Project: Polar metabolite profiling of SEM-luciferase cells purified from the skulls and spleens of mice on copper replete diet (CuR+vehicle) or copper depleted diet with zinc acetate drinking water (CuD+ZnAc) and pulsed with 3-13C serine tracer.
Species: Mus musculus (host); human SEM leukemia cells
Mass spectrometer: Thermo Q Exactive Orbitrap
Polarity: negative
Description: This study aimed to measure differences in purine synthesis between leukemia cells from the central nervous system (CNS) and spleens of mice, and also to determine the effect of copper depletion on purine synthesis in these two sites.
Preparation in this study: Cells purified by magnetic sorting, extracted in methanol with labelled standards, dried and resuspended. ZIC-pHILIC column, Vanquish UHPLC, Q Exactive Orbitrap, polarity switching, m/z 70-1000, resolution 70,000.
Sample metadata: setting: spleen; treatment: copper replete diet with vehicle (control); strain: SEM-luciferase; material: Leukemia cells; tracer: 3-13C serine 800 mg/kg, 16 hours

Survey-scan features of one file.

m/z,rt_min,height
505.065,6.18,2.2e5
322.004,6.20,2.5e6
168.078,6.20,2.4e6
126.905,6.20,2.4e6
265.057,6.20,2.4e6
423.060,6.20,1.7e6
219.051,6.20,1.6e6
476.162,6.20,1.4e6
401.059,6.20,1.2e6
228.997,6.20,1.0e6
300.040,6.20,9.4e5
503.050,6.20,7.9e5
319.988,6.20,7.5e5
193.036,6.20,6.6e5
143.035,6.20,6.3e5
381.990,6.20,4.3e5
125.900,6.20,4.0e5
136.992,6.20,3.5e5
140.036,6.20,3.4e5
359.063,6.20,3.1e5
213.041,6.20,3.0e5
216.016,6.22,1.3e6
296.476,6.22,9.7e5
243.032,6.22,7.3e5
100.041,6.22,6.9e5
274.481,6.22,6.7e5
343.066,6.22,5.7e5
397.042,6.22,5.5e5
237.062,6.22,4.3e5
378.032,6.22,4.3e5
114.020,6.22,4.0e5
294.994,6.22,3.8e5
278.061,6.22,3.2e5
193.012,6.22,2.8e5
132.031,6.22,2.6e5
157.124,6.24,1.2e6
260.055,6.24,1.2e6
457.061,6.24,8.5e5
183.013,6.24,4.9e5
253.034,6.24,4.7e5
199.171,6.24,4.5e5
179.035,6.24,3.0e5
243.051,6.26,3.6e6
130.015,6.26,3.5e6
141.020,6.26,2.8e6
72.993,6.26,2.3e6
453.090,6.26,2.1e6
153.020,6.26,1.7e6
159.030,6.26,1.6e6
218.036,6.26,1.4e6
297.047,6.26,1.1e6
212.076,6.26,1.1e6
183.030,6.26,9.8e5
545.114,6.26,9.2e5
532.121,6.26,6.8e5
277.038,6.26,5.2e5
413.072,6.26,4.0e5
392.049,6.26,4.0e5
114.937,6.26,4.0e5
219.969,6.26,3.5e5
387.019,6.26,3.3e5
118.015,6.26,3.2e5
319.021,6.26,3.2e5
679.020,6.26,3.1e5
183.000,6.26,2.5e5
155.001,6.28,3.4e6
106.041,6.28,3.4e6
232.974,6.28,3.3e6
287.059,6.28,3.3e6
201.041,6.28,3.2e6
193.008,6.28,3.2e6
205.987,6.28,3.1e6
460.079,6.28,3.0e6
109.041,6.28,2.8e6
435.080,6.28,2.7e6
380.987,6.28,2.7e6
283.265,6.28,2.5e6
233.982,6.28,2.5e6
200.018,6.28,2.4e6
297.154,6.28,2.2e6
304.037,6.28,2.1e6
113.025,6.28,2.1e6
168.984,6.28,2.0e6
261.981,6.28,2.0e6
131.036,6.28,2.0e6
164.989,6.28,1.9e6
274.057,6.28,1.8e6
479.087,6.28,1.8e6
148.994,6.28,1.8e6
245.982,6.28,1.8e6
408.060,6.28,1.7e6
88.988,6.28,1.6e6
227.005,6.28,1.6e6
169.015,6.28,1.6e6
347.027,6.28,1.5e6
163.062,6.28,1.4e6
174.041,6.28,1.4e6
202.049,6.28,1.4e6
186.087,6.28,1.3e6
217.987,6.28,1.3e6
242.982,6.28,1.3e6
107.992,6.28,1.2e6
278.014,6.28,1.2e6
364.053,6.28,1.2e6
199.010,6.28,1.2e6
323.044,6.28,1.2e6
335.017,6.28,1.1e6
213.992,6.28,1.1e6
247.047,6.28,1.1e6
172.958,6.28,1.1e6
293.052,6.28,1.0e6
185.969,6.28,1.0e6
256.237,6.28,9.9e5
171.988,6.28,8.8e5
149.046,6.28,8.8e5
216.979,6.28,8.7e5
475.072,6.28,8.4e5
197.978,6.28,8.0e5
530.121,6.28,7.7e5
217.016,6.28,7.5e5
425.005,6.28,7.3e5
286.063,6.28,7.0e5
135.987,6.28,7.0e5
162.041,6.28,6.6e5
189.091,6.28,6.6e5
152.036,6.28,6.6e5
478.104,6.28,6.5e5
407.065,6.28,6.5e5
225.041,6.28,6.2e5
142.051,6.28,6.2e5
143.108,6.28,5.8e5
136.994,6.28,5.8e5
156.031,6.28,5.0e5
128.010,6.28,4.8e5
279.037,6.28,4.7e5
151.994,6.28,4.6e5
427.941,6.28,4.5e5
433.064,6.28,4.4e5
415.009,6.28,4.4e5
118.999,6.28,4.2e5
292.068,6.28,4.0e5
185.046,6.28,4.0e5
464.118,6.28,3.9e5
417.049,6.28,3.9e5
151.062,6.29,1.9e6
245.044,6.29,9.0e5
458.904,6.29,8.2e5
593.119,6.29,5.7e5
207.030,6.29,5.5e5
233.048,6.29,5.2e5
241.036,6.29,4.1e5
547.112,6.29,4.0e5
291.975,6.29,3.7e5
84.009,6.29,3.3e5
389.073,6.29,2.8e5
531.118,6.31,3.1e6
469.085,6.31,1.3e6
374.079,6.31,1.2e6
487.096,6.31,7.3e5
215.020,6.31,6.7e5
199.025,6.31,5.4e5
163.040,6.31,5.0e5
125.900,6.33,4.9e5
393.069,6.33,2.4e5
106.041,6.35,2.8e6
109.041,6.35,2.1e6
83.025,6.35,8.8e5
212.024,6.35,7.8e5
214.036,6.35,4.1e5
109.030,6.35,3.4e5
437.075,6.35,2.4e5
292.032,6.37,7.6e5
115.077,6.37,3.7e5
276.073,6.37,3.5e5
281.249,6.37,3.4e5
367.008,6.37,3.0e5
112.017,6.37,2.8e5
281.029,6.37,2.7e5
378.135,6.39,1.5e6
135.045,6.39,8.9e5
370.060,6.39,5.2e5
226.040,6.39,5.2e5
223.046,6.39,4.4e5
197.995,6.39,3.8e5
478.089,6.39,3.6e5
345.084,6.39,2.7e5
474.088,6.41,9.2e5
283.069,6.41,5.1e5
369.100,6.41,4.7e5
341.197,6.41,3.2e5
202.044,6.41,2.8e5
246.043,6.41,2.5e5
151.002,6.41,2.3e5
575.108,6.43,6.1e5
235.046,6.43,4.6e5
171.139,6.43,3.1e5
259.005,6.43,2.5e5
394.931,6.43,2.3e5
257.031,6.45,9.2e5
194.992,6.45,7.1e5
217.036,6.45,5.9e5
846.593,6.45,5.5e5
197.996,6.45,4.4e5
287.965,6.45,3.3e5
343.030,6.45,2.6e5
155.035,6.45,2.5e5
102.028,6.45,2.5e5
206.164,6.45,2.1e5
141.020,6.47,1.8e6
123.902,6.47,1.1e6
213.002,6.47,4.3e5
549.988,6.47,4.2e5
241.218,6.47,3.1e5
295.068,6.47,2.7e5
112.004,6.47,2.7e5
382.064,6.49,1.5e6
170.994,6.49,1.0e6
196.062,6.49,5.1e5
229.036,6.49,4.7e5
297.244,6.49,2.5e5
272.039,6.49,2.2e5
334.999,6.51,3.8e5
222.099,6.51,3.1e5
870.592,6.51,2.9e5
223.025,6.51,2.8e5
125.007,6.51,2.6e5
85.030,6.52,3.2e6
291.009,6.52,8.6e5
394.988,6.52,7.7e5
260.049,6.52,5.3e5
294.180,6.52,3.6e5
451.091,6.52,3.6e5
146.083,6.52,3.3e5
848.605,6.52,3.2e5
203.057,6.52,3.1e5
139.994,6.52,2.8e5
177.031,6.52,2.6e5
171.988,6.52,2.5e5
132.030,6.52,2.4e5
262.058,6.52,1.9e5
297.884,6.54,1.3e6
408.061,6.54,8.5e5
361.079,6.54,8.4e5
390.050,6.54,7.5e5
244.008,6.54,6.1e5
523.076,6.54,5.9e5
505.066,6.54,5.9e5
386.035,6.54,5.0e5
427.055,6.54,4.5e5
125.901,6.54,4.3e5
377.055,6.54,3.3e5
173.046,6.54,3.0e5
425.059,6.54,2.9e5
407.064,6.54,2.7e5
503.049,6.54,2.2e5
116.935,6.54,1.8e5
405.049,6.56,4.6e5
389.054,6.56,2.2e5
210.034,6.58,4.2e5
251.078,6.58,3.2e5
295.886,6.60,1.6e6
141.020,6.60,1.5e6
251.998,6.60,3.8e5
379.090,6.60,3.3e5
821.578,6.60,3.2e5
299.881,6.60,2.7e5
847.596,6.60,2.6e5
154.981,6.60,2.0e5
201.982,6.60,1.9e5
383.116,6.62,2.7e6
242.177,6.62,1.2e6
403.062,6.62,9.6e5
331.049,6.62,8.3e5
391.090,6.62,4.4e5
226.019,6.62,4.3e5
80.012,6.62,3.9e5
245.115,6.62,2.6e5
318.028,6.62,2.6e5
209.990,6.62,2.0e5
106.041,6.64,2.2e6
109.041,6.64,1.8e6
100.004,6.64,1.8e6
151.997,6.64,1.5e6
155.001,6.64,1.5e6
145.052,6.64,1.4e6
171.068,6.64,1.3e6
131.035,6.64,1.3e6
228.013,6.64,1.2e6
159.068,6.64,9.5e5
175.062,6.64,8.5e5
229.977,6.64,7.7e5
221.082,6.64,6.7e5
404.046,6.64,5.5e5
325.999,6.64,5.5e5
189.052,6.64,5.4e5
269.040,6.64,4.9e5
98.025,6.64,4.5e5
151.981,6.64,4.3e5
381.080,6.64,4.1e5
410.961,6.64,3.2e5
243.063,6.64,3.2e5
111.995,6.64,2.9e5
123.015,6.64,2.8e5
142.051,6.64,2.5e5
183.000,6.64,2.4e5
230.068,6.64,2.3e5
327.191,6.64,2.2e5
205.160,6.66,1.2e6
331.068,6.66,5.9e5
342.045,6.66,4.0e5
171.103,6.66,3.0e5
313.005,6.66,2.2e5
101.036,6.66,2.1e5
129.015,6.66,1.8e5
111.020,6.68,1.3e6
152.981,6.68,9.8e5
100.986,6.68,9.6e5
848.606,6.68,2.5e5
100.988,6.68,2.3e5
422.005,6.68,1.9e5
359.050,6.70,1.3e6
131.018,6.70,7.1e5
269.213,6.70,4.8e5
247.995,6.70,4.7e5
269.132,6.70,4.6e5
168.019,6.70,2.8e5
389.074,6.70,2.6e5
377.073,6.70,1.7e5
377.059,6.72,3.4e5
253.093,6.72,3.0e5
135.945,6.75,1.5e6
395.065,6.75,1.2e6
379.070,6.75,7.0e5
255.033,6.75,6.8e5
381.032,6.75,5.3e5
173.093,6.75,4.6e5
164.039,6.75,3.7e5
562.995,6.75,3.6e5
125.901,6.75,3.4e5
263.041,6.75,3.3e5
237.125,6.75,3.2e5
394.069,6.75,2.6e5
201.052,6.77,1.1e6
433.081,6.77,1.1e6
351.075,6.77,1.0e6
173.082,6.77,7.5e5
212.018,6.77,4.3e5
362.043,6.79,2.6e6
404.058,6.79,1.5e6
85.005,6.79,9.6e5
134.048,6.79,9.1e5
382.552,6.79,7.7e5
137.941,6.79,6.4e5
321.064,6.79,3.7e5
432.084,6.79,3.6e5
229.997,6.79,3.4e5
378.050,6.79,3.2e5
361.059,6.79,3.1e5
157.015,6.79,2.7e5
393.050,6.79,2.6e5
103.060,6.79,2.5e5
156.013,6.79,2.0e5
365.054,6.81,2.2e6
336.328,6.81,1.5e6
272.023,6.81,9.7e5
380.053,6.81,7.5e5
362.055,6.81,6.9e5
427.941,6.81,5.8e5
323.080,6.81,5.3e5
108.992,6.81,4.1e5
393.536,6.81,3.8e5
495.081,6.81,3.3e5
414.542,6.81,3.2e5
267.073,6.81,3.0e5
136.994,6.81,2.9e5
367.070,6.83,3.0e6
381.050,6.83,2.8e6
312.173,6.83,1.5e6
277.038,6.83,8.6e5
366.074,6.83,8.5e5
86.025,6.83,7.1e5
383.066,6.83,5.2e5
226.182,6.83,4.5e5
163.018,6.83,4.4e5
200.986,6.83,3.4e5
808.124,6.85,2.2e6
291.054,6.85,8.6e5
369.086,6.85,5.8e5
197.996,6.85,5.4e5
509.018,6.85,5.0e5
366.971,6.85,4.8e5
293.069,6.85,4.4e5
125.007,6.85,3.9e5
518.964,6.85,2.8e5
254.698,6.87,2.0e6
340.205,6.87,1.1e6
349.015,6.87,9.7e5
76.970,6.87,7.7e5
364.057,6.87,6.2e5
305.025,6.87,6.1e5
